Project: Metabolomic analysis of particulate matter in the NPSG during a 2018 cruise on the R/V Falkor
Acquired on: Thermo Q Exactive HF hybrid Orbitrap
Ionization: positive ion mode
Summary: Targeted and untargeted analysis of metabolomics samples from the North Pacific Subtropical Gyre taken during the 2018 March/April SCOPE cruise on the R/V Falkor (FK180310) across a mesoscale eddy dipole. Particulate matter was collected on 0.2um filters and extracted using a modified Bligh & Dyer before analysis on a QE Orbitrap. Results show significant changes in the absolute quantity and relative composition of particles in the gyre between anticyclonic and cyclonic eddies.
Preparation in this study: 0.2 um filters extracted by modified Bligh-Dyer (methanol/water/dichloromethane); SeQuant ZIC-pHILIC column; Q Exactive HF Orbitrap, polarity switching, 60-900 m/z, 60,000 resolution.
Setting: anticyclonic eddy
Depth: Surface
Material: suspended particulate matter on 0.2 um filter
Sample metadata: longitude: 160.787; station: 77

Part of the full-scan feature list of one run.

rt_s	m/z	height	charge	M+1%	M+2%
875	85.077	4.9e4	-	-	-
875	280.176	4.8e4	-	-	-
875	468.904	4.6e4	-	-	-
875	366.212	4.2e4	-	-	-
875	164.107	4.1e4	-	-	-
875	87.056	4.1e4	-	-	-
875	264.181	4.0e4	-	-	-
875	335.189	3.9e4	-	-	-
876	380.228	1.1e5	-	-	-
876	266.160	4.9e4	-	-	-
877	253.180	5.0e4	-	-	-
877	315.180	4.5e4	-	-	-
877	183.078	4.4e4	-	-	-
877	130.933	4.0e4	-	-	-
878	175.112	4.1e4	-	-	-
879	436.254	5.3e4	-	-	-
879	115.557	5.0e4	-	-	-
881	207.138	4.1e4	-	-	-
881	101.108	3.9e4	-	-	-
882	185.154	5.8e4	-	-	-
882	273.133	5.7e4	-	-	-
882	173.117	4.6e4	-	-	-
882	418.243	4.2e4	-	-	-
882	249.185	4.1e4	-	-	-
883	95.049	7.7e4	-	-	-
884	299.149	4.1e4	-	-	-
885	85.065	5.2e4	-	-	-
886	261.133	4.3e4	-	-	-
887	91.030	4.0e4	-	-	-
887	139.087	3.9e4	-	-	-
888	119.069	4.3e4	-	-	-
888	390.212	4.1e4	-	-	-
888	352.197	5.7e4	-	-	-
888	228.159	4.7e4	-	-	-
888	90.055	3.8e4	-	-	-
889	142.123	5.1e4	-	-	-
889	245.139	4.8e4	-	-	-
889	287.149	4.2e4	-	-	-
889	297.049	4.2e4	-	-	-
889	330.191	4.1e4	-	-	-
889	152.082	4.1e4	-	-	-
890	83.086	3.9e4	-	-	-
891	138.055	4.7e4	-	-	-
892	85.077	4.8e4	-	-	-
892	173.117	4.7e4	-	-	-
892	207.102	4.1e4	-	-	-
892	279.159	3.8e4	-	-	-
892	338.217	3.8e4	-	-	-
893	126.041	1.8e5	-	-	-
893	165.127	5.9e4	-	-	-
893	183.078	4.3e4	-	-	-
894	231.116	3.9e4	-	-	-
895	63.064	1.1e5	-	-	-
895	275.149	4.5e4	-	-	-
895	350.181	4.2e4	-	-	-
895	352.233	4.1e4	-	-	-
895	202.108	4.1e4	-	-	-
895	332.170	4.0e4	-	-	-
896	153.127	4.3e4	-	-	-
896	360.202	4.3e4	-	-	-
896	106.066	3.8e4	-	-	-
897	272.186	4.0e4	-	-	-
898	115.557	5.1e4	-	-	-
899	172.116	3.9e4	-	-	-
899	166.071	2.2e5	-	-	-
899	304.978	5.0e4	-	-	-
900	227.212	4.6e4	-	-	-
900	335.189	4.2e4	-	-	-
901	382.244	4.7e4	-	-	-
901	160.097	3.8e4	-	-	-
902	231.123	4.7e4	-	-	-
902	243.207	4.4e4	-	-	-
902	130.933	4.2e4	-	-	-
902	394.244	4.2e4	-	-	-
903	95.050	8.4e4	-	-	-
903	360.238	4.6e4	-	-	-
903	325.201	4.5e4	-	-	-
903	222.149	4.4e4	-	-	-
903	167.143	4.3e4	-	-	-
903	292.139	4.3e4	-	-	-
903	357.971	4.1e4	-	-	-
903	91.030	3.8e4	-	-	-
904	94.546	2.8e5	-	-	-
904	436.254	5.1e4	-	-	-
904	266.160	4.8e4	-	-	-
904	140.997	4.2e4	-	-	-
904	191.107	4.0e4	-	-	-
905	144.052	4.0e4	-	-	-
906	198.009	1.8e5	-	-	-
906	218.139	7.4e4	-	-	-
906	95.049	7.1e4	-	-	-
906	279.159	4.3e4	-	-	-
907	276.181	9.1e4	-	-	-
907	160.012	4.9e4	-	-	-
907	390.212	4.0e4	-	-	-
908	196.097	5.1e4	-	-	-
908	185.154	5.1e4	-	-	-
908	243.159	4.0e4	-	-	-
910	473.963	4.4e4	-	-	-
911	153.127	4.0e4	-	-	-
912	117.102	3.8e4	-	-	-
912	249.185	3.8e4	-	-	-
913	224.128	4.9e4	-	-	-
914	408.223	5.8e4	-	-	-
914	272.970	5.5e4	-	-	-
914	299.149	5.4e4	-	-	-
914	287.149	4.6e4	-	-	-
914	304.212	4.2e4	-	-	-
914	119.069	3.9e4	-	-	-
915	95.049	5.4e4	-	-	-
915	143.070	4.5e4	-	-	-
915	315.180	4.3e4	-	-	-
915	175.112	4.2e4	-	-	-
915	279.159	4.0e4	-	-	-
915	266.160	3.8e4	-	-	-
916	143.067	5.7e4	-	-	-
916	183.036	4.3e4	-	-	-
916	286.165	3.8e4	-	-	-
917	95.546	5.3e4	-	-	-
917	304.978	3.9e4	-	-	-
918	352.980	4.4e4	-	-	-
919	152.082	4.7e4	-	-	-
920	332.170	4.4e4	-	-	-
920	251.128	3.8e4	-	-	-
921	278.211	4.6e4	-	-	-
921	120.973	4.1e4	-	-	-
921	140.015	4.1e4	-	-	-
925	94.546	2.8e5	-	-	-
925	406.243	4.8e4	-	-	-
925	259.118	4.3e4	-	-	-
925	262.034	3.8e4	-	-	-
926	127.112	4.4e4	-	-	-
929	95.050	7.5e4	-	-	-
929	280.176	4.4e4	-	-	-
929	241.004	4.3e4	-	-	-
929	179.143	4.4e4	-	-	-
929	160.097	4.0e4	-	-	-
929	352.980	3.9e4	-	-	-
929	91.030	3.8e4	-	-	-
930	126.103	5.0e4	-	-	-
930	165.127	4.7e4	-	-	-
930	112.062	4.2e4	-	-	-
930	224.037	4.2e4	-	-	-
931	165.051	2.6e5	-	-	-
931	182.024	1.8e5	-	-	-
931	168.044	1.5e5	-	-	-
931	112.051	5.1e4	-	-	-
931	106.038	4.1e4	-	-	-
931	390.248	4.0e4	-	-	-
932	154.005	5.6e4	-	-	-
932	272.186	4.1e4	-	-	-
932	175.112	4.1e4	-	-	-
932	149.117	4.0e4	-	-	-
932	184.105	3.8e4	-	-	-
934	207.073	8.7e4	-	-	-
934	98.995	8.2e4	-	-	-
934	244.191	5.2e4	-	-	-
934	220.118	4.0e4	-	-	-
934	344.207	3.9e4	-	-	-
935	95.049	7.4e4	-	-	-
935	125.020	5.2e4	-	-	-
935	325.201	3.9e4	-	-	-
936	277.199	4.2e4	-	-	-
936	335.189	4.0e4	-	-	-
938	297.049	5.7e4	-	-	-
939	418.243	4.3e4	-	-	-
939	121.966	4.0e4	-	-	-
939	173.117	4.4e4	-	-	-
940	272.149	4.7e4	-	-	-
940	153.127	4.4e4	-	-	-
941	272.970	5.5e4	-	-	-
941	316.175	5.0e4	-	-	-
941	352.980	4.8e4	-	-	-
941	127.112	4.5e4	-	-	-
941	184.181	4.3e4	-	-	-
942	87.056	4.3e4	-	-	-
943	95.050	7.4e4	-	-	-
943	286.001	4.4e4	-	-	-
943	179.074	4.3e4	-	-	-
943	196.097	4.2e4	-	-	-
944	376.233	8.8e4	-	-	-
944	183.078	6.2e4	-	-	-
944	209.154	5.5e4	-	-	-
944	251.128	4.7e4	-	-	-
944	225.148	4.5e4	-	-	-
944	119.069	4.0e4	-	-	-
944	390.249	3.8e4	-	-	-
945	253.180	4.6e4	-	-	-
945	266.160	4.4e4	-	-	-
946	83.086	3.8e4	-	-	-
950	94.546	2.9e5	-	-	-
950	177.091	4.7e4	-	-	-
950	191.107	4.2e4	-	-	-
951	183.036	4.5e4	-	-	-
951	228.159	4.3e4	-	-	-
952	95.050	7.4e4	-	-	-
952	141.139	4.8e4	-	-	-
953	311.185	4.6e4	-	-	-
954	170.570	4.9e4	-	-	-
954	338.217	4.6e4	-	-	-
954	196.133	4.5e4	-	-	-
955	95.546	4.9e4	-	-	-
955	272.970	4.1e4	-	-	-
955	304.212	3.8e4	-	-	-
958	152.082	4.4e4	-	-	-
958	222.149	4.4e4	-	-	-
959	144.052	4.6e4	-	-	-
959	292.139	4.1e4	-	-	-
959	94.546	2.8e5	-	-	-
959	140.067	6.0e4	-	-	-
959	149.117	4.4e4	-	-	-
959	184.181	4.1e4	-	-	-
960	142.123	4.7e4	-	-	-
960	325.201	3.9e4	-	-	-
960	167.143	3.8e4	-	-	-
961	84.081	4.3e4	-	-	-
961	153.102	4.1e4	-	-	-
962	200.042	1.8e5	-	-	-
963	184.105	4.4e4	-	-	-
964	297.049	3.8e4	-	-	-
965	147.113	6.5e4	-	-	-
965	141.014	5.3e4	-	-	-
965	183.036	4.4e4	-	-	-
965	83.050	3.8e4	-	-	-
966	245.138	4.9e4	-	-	-
968	286.165	3.8e4	-	-	-
969	95.050	7.2e4	-	-	-
969	85.065	5.0e4	-	-	-
969	278.212	4.6e4	-	-	-
969	436.254	4.3e4	-	-	-
972	112.084	4.9e4	-	-	-
972	297.049	4.0e4	-	-	-
974	181.048	7.5e4	-	-	-
974	360.238	5.0e4	-	-	-
974	196.097	4.5e4	-	-	-
975	126.091	3.8e4	-	-	-
976	95.050	7.1e4	-	-	-
976	165.114	4.0e4	-	-	-
976	360.202	3.9e4	-	-	-
977	219.989	5.5e4	-	-	-
977	117.102	4.3e4	-	-	-
977	110.009	3.8e4	-	-	-
978	201.039	2.1e5	-	-	-
978	192.062	1.8e5	-	-	-
978	115.557	5.2e4	-	-	-
978	299.149	4.3e4	-	-	-
978	350.181	4.0e4	-	-	-
979	212.986	8.5e4	-	-	-
979	142.002	5.6e4	-	-	-
979	143.070	4.5e4	-	-	-
980	224.037	4.6e4	-	-	-
980	216.123	4.0e4	-	-	-
982	141.139	4.7e4	-	-	-
983	185.154	5.6e4	-	-	-
983	297.170	4.0e4	-	-	-
983	121.966	3.9e4	-	-	-
985	140.107	4.7e4	-	-	-
986	95.049	6.6e4	-	-	-
988	382.243	4.4e4	-	-	-
988	272.149	3.8e4	-	-	-
989	240.998	1.4e5	-	-	-
989	115.087	9.4e4	-	-	-
989	172.133	7.4e4	-	-	-
989	328.978	7.4e4	-	-	-
989	137.060	4.7e4	-	-	-
989	126.103	4.4e4	-	-	-
989	202.108	3.9e4	-	-	-
989	269.011	2.8e5	-	-	-
989	352.233	4.9e4	-	-	-
989	352.197	4.9e4	-	-	-
989	315.180	4.5e4	-	-	-
989	126.091	3.8e4	-	-	-
989	106.066	3.8e4	-	-	-
992	143.011	1.6e5	-	-	-
995	153.127	4.4e4	-	-	-
995	406.244	4.4e4	-	-	-
995	338.217	4.3e4	-	-	-
995	95.546	4.2e4	-	-	-
995	130.098	3.9e4	-	-	-
996	138.027	1.7e5	-	-	-
996	185.026	6.1e4	-	-	-
996	311.185	5.1e4	-	-	-
996	208.039	4.1e4	-	-	-
996	292.139	4.0e4	-	-	-
997	95.049	6.9e4	-	-	-
997	179.143	3.9e4	-	-	-
998	167.061	4.3e4	-	-	-
998	249.185	4.0e4	-	-	-
999	256.264	4.4e4	-	-	-
999	115.557	4.0e4	-	-	-
1000	297.049	4.6e4	-	-	-
1000	245.138	4.1e4	-	-	-
1000	144.052	4.0e4	-	-	-
1000	83.050	3.8e4	-	-	-
1000	95.049	7.7e4	-	-	-
1000	183.036	4.2e4	-	-	-
1000	224.037	3.9e4	-	-	-
1000	279.159	3.8e4	-	-	-
1001	140.997	5.5e4	-	-	-
1001	414.980	4.6e4	-	-	-
1001	360.202	4.4e4	-	-	-
1002	103.087	1.5e5	-	-	-
1002	85.077	1.4e5	-	-	-
1003	184.057	5.7e4	-	-	-
1003	196.097	4.3e4	-	-	-
1003	238.115	4.1e4	-	-	-
1005	280.176	5.4e4	-	-	-
1005	112.062	5.2e4	-	-	-
1005	165.114	4.4e4	-	-	-
1006	231.983	2.8e5	-	-	-
1006	271.008	8.3e4	-	-	-
1007	176.122	5.2e4	-	-	-
1008	167.047	1.4e5	-	-	-
1008	125.020	5.0e4	-	-	-
1008	290.269	4.6e4	-	-	-
1008	192.102	4.0e4	-	-	-
1009	270.011	8.8e4	-	-	-
1009	112.084	4.1e4	-	-	-
1009	202.108	3.8e4	-	-	-
1010	222.149	3.8e4	-	-	-
1010	231.123	3.8e4	-	-	-
1011	229.107	5.0e4	-	-	-
1011	227.212	3.8e4	-	-	-
1013	95.049	8.1e4	-	-	-
1013	89.071	7.2e4	-	-	-
1013	253.180	4.7e4	-	-	-
1014	214.144	4.9e4	-	-	-
1014	267.977	4.4e4	-	-	-
1014	394.244	4.2e4	-	-	-
1014	115.557	3.9e4	-	-	-
1015	145.934	4.3e4	-	-	-
1015	219.989	4.3e4	-	-	-
1015	173.117	3.8e4	-	-	-
1016	70.066	8.9e4	-	-	-
1017	140.082	5.5e4	-	-	-
1017	173.081	5.4e4	-	-	-
1017	436.254	4.4e4	-	-	-
1017	338.217	4.2e4	-	-	-
1017	280.176	4.2e4	-	-	-
1018	316.175	4.6e4	-	-	-
1019	138.055	3.9e4	-	-	-
1020	107.050	3.9e4	-	-	-
1020	175.112	3.8e4	-	-	-
1020	226.021	1.5e5	-	-	-
1020	95.049	7.9e4	-	-	-
1021	183.078	5.4e4	-	-	-
1022	279.159	4.5e4	-	-	-
1022	112.051	4.4e4	-	-	-
1024	352.980	5.2e4	-	-	-
1024	149.117	4.7e4	-	-	-
1024	390.212	4.2e4	-	-	-
1024	228.159	4.1e4	-	-	-
1024	304.212	3.8e4	-	-	-
1024	332.170	3.8e4	-	-	-
1024	297.170	3.8e4	-	-	-
1025	240.022	1.7e5	-	-	-
1025	314.002	1.5e5	-	-	-
1025	95.050	8.2e4	-	-	-
1025	341.196	4.8e4	-	-	-
1025	306.155	4.5e4	-	-	-
1025	209.154	4.5e4	-	-	-
1025	128.019	3.8e4	-	-	-
1025	160.097	3.8e4	-	-	-
1026	222.057	1.1e5	-	-	-
1026	284.988	1.1e5	-	-	-
1027	171.959	1.1e5	-	-	-
1028	233.980	8.3e4	-	-	-
1028	297.049	5.0e4	-	-	-
1028	251.128	3.9e4	-	-	-
1029	242.020	5.4e4	-	-	-
1029	152.082	4.0e4	-	-	-
1030	231.123	3.9e4	-	-	-
1031	113.096	3.9e4	-	-	-
1032	396.970	7.4e4	-	-	-
1034	172.097	4.1e4	-	-	-
1034	83.050	4.0e4	-	-	-
1035	149.133	4.1e4	-	-	-
1035	222.149	4.1e4	-	-	-
1035	396.037	3.9e4	-	-	-
1036	224.037	4.2e4	-	-	-
1037	199.006	2.0e5	-	-	-
1037	179.143	4.6e4	-	-	-
1037	183.035	4.2e4	-	-	-
1037	338.217	3.8e4	-	-	-
1038	117.102	4.4e4	-	-	-
1038	191.107	3.9e4	-	-	-
1040	406.244	3.8e4	-	-	-
1041	352.233	4.9e4	-	-	-
1041	196.097	4.1e4	-	-	-
1042	251.985	5.5e4	-	-	-
1043	94.546	2.7e5	-	-	-
1044	257.933	5.3e4	-	-	-
1044	140.015	4.8e4	-	-	-
1044	147.117	4.4e4	-	-	-
1044	438.998	4.0e4	-	-	-
1045	95.050	6.7e4	-	-	-
1045	91.030	4.0e4	-	-	-
1046	187.144	4.9e4	-	-	-
1048	198.149	4.7e4	-	-	-
1048	225.148	4.2e4	-	-	-
